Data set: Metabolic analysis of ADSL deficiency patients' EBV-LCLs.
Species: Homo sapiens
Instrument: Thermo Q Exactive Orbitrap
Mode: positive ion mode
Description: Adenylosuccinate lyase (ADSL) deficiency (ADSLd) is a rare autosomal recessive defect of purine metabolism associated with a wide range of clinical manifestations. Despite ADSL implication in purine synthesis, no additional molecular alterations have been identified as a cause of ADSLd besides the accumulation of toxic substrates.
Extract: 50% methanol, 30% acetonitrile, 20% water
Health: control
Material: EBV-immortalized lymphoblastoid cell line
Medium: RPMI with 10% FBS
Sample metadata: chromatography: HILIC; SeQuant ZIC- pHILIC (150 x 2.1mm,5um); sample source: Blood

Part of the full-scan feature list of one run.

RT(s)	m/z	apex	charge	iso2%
284	460.100	2.6e5	-	-
284	253.180	2.3e5	-	-
284	204.098	9.5e4	-	-
284	224.186	9.1e4	-	-
286	115.075	9.8e4	-	-
286	132.114	9.6e4	-	-
287	205.082	3.1e5	-	-
287	197.117	9.3e4	-	-
287	212.066	8.3e4	-	-
288	227.064	1.0e5	-	-
288	394.189	9.1e4	-	-
289	212.087	1.7e5	-	-
289	244.118	1.0e5	-	-
289	188.055	9.4e4	-	-
289	361.146	8.3e4	-	-
291	164.092	1.1e6	-	-
291	186.073	1.3e5	-	-
291	153.066	9.4e4	-	-
291	124.059	9.1e4	-	-
292	248.149	4.1e5	-	-
292	288.225	1.2e5	-	-
292	102.068	1.1e5	-	-
292	150.052	1.1e5	-	-
292	107.070	1.1e5	-	-
292	273.134	8.2e4	-	-
293	237.170	1.0e5	-	-
293	190.957	1.0e5	-	-
293	247.129	8.1e4	-	-
294	104.053	7.3e5	-	-
294	120.066	2.0e5	-	-
294	157.061	1.4e5	-	-
294	140.071	1.4e5	-	-
294	358.050	1.1e5	-	-
294	147.076	9.8e4	-	-
294	296.150	9.5e4	-	-
294	235.154	9.4e4	-	-
296	229.091	5.6e5	-	-
296	234.015	2.0e5	-	-
296	194.022	1.4e5	-	-
296	151.058	1.2e5	-	-
296	221.138	8.7e4	-	-
297	148.043	3.0e5	-	-
297	102.055	2.5e5	-	-
297	102.037	8.4e4	-	-
297	262.144	8.1e4	-	-
298	203.139	4.3e5	-	-
298	150.066	9.3e4	-	-
298	172.110	8.6e4	-	-
298	299.986	8.6e4	-	-
298	173.080	8.2e4	-	-
299	133.072	2.8e5	-	-
299	102.128	2.5e5	-	-
299	119.016	1.1e5	-	-
299	331.249	1.0e5	-	-
299	223.169	9.7e4	-	-
299	214.117	8.6e4	-	-
301	223.096	1.1e5	-	-
301	183.102	9.6e4	-	-
301	131.082	8.3e4	-	-
301	113.071	8.1e4	-	-
302	72.081	2.7e5	-	-
302	180.159	1.2e5	-	-
302	187.999	9.1e4	-	-
302	296.918	8.5e4	-	-
303	434.217	1.7e5	-	-
303	332.999	1.6e5	-	-
303	190.050	1.1e5	-	-
303	286.201	1.1e5	-	-
303	236.113	8.8e4	-	-
303	268.154	8.6e4	-	-
305	346.032	1.7e5	-	-
305	223.144	9.0e4	-	-
306	223.118	1.8e5	-	-
306	224.126	1.7e5	-	-
306	332.005	1.5e5	-	-
306	174.992	1.1e5	-	-
307	141.114	9.7e5	-	-
307	228.098	1.2e5	-	-
307	495.131	9.0e4	-	-
307	193.118	8.5e4	-	-
308	114.091	1.1e6	-	-
308	206.102	7.6e5	-	-
308	328.011	4.6e5	-	-
308	251.000	4.3e5	-	-
308	158.081	3.5e5	-	-
308	98.984	3.2e5	-	-
308	279.159	3.1e5	-	-
308	138.055	2.7e5	-	-
308	252.997	2.5e5	-	-
308	188.092	2.4e5	-	-
308	204.087	2.3e5	-	-
308	176.092	2.3e5	-	-
308	200.173	2.1e5	-	-
308	132.066	1.5e5	-	-
308	174.113	1.4e5	-	-
308	222.097	1.4e5	-	-
308	395.356	1.2e5	-	-
308	194.048	1.1e5	-	-
308	112.076	9.6e4	-	-
308	211.144	9.3e4	-	-
